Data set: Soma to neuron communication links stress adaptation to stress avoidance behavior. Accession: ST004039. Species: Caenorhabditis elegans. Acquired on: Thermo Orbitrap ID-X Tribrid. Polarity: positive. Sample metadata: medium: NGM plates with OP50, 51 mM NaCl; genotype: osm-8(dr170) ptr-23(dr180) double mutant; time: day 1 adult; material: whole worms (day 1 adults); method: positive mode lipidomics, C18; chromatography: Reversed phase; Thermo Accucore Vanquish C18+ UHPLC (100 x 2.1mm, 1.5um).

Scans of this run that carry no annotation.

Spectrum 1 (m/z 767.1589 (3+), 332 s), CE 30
172.8303 53
184.0732 999
216.1249 64
308.9663 51
464.2744 59
533.3338 78
632.0847 59
666.7639 51
767.1590 322
1299.3317 56

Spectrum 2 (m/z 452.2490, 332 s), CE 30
54.9156 727
66.5975 942
89.0599 996
108.3002 783
108.3450 999
117.4722 754

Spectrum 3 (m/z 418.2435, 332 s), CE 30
51.9217 448
59.0602 757
88.1119 999
89.8978 469
97.0651 686
204.8173 484

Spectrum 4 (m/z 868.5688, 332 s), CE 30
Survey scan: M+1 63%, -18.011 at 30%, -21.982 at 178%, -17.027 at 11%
102.9604 20
146.9807 29
184.0733 999
185.0772 38
190.9478 23
207.0951 21
462.9614 25
597.4092 39
685.4825 105
698.7747 26
699.7923 23
809.4929 50
868.5627 39

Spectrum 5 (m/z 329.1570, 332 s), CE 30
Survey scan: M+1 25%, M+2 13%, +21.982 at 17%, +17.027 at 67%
54.0326 631
183.0620 999
194.8897 675
213.5463 593

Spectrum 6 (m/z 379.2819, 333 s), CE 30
62.1218 432
84.4351 456
97.3296 420
101.4207 468
115.8280 400
121.5105 488
134.0577 427
246.3147 480
277.7586 445
379.2846 999

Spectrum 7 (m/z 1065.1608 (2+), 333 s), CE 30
166.1591 618
202.1073 477
216.1227 995
284.1860 326
285.1838 678
298.2002 999
499.3031 318
568.3636 494
581.3826 347
674.9230 416
816.5183 495
857.5516 351
858.0590 418
958.0961 330
958.5977 311
1265.7809 298
1548.9568 344
1832.1329 476

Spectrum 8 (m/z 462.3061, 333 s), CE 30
59.0604 756
88.1121 957
102.1280 999
124.8476 598
147.9013 733
358.8388 732

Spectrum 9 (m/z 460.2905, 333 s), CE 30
84.0112 299
88.1123 999
119.0858 926
148.9196 296
181.9762 318
297.7878 324

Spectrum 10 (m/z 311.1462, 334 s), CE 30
82.9298 850
95.0852 920
111.1170 999
198.2450 809
253.0122 805

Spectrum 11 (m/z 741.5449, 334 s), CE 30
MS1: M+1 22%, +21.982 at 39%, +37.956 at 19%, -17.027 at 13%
119.0860 291
184.0733 999
548.9254 141
741.5472 264

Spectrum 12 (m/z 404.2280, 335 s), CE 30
88.1121 999
130.9817 229
169.0865 266
306.1024 296
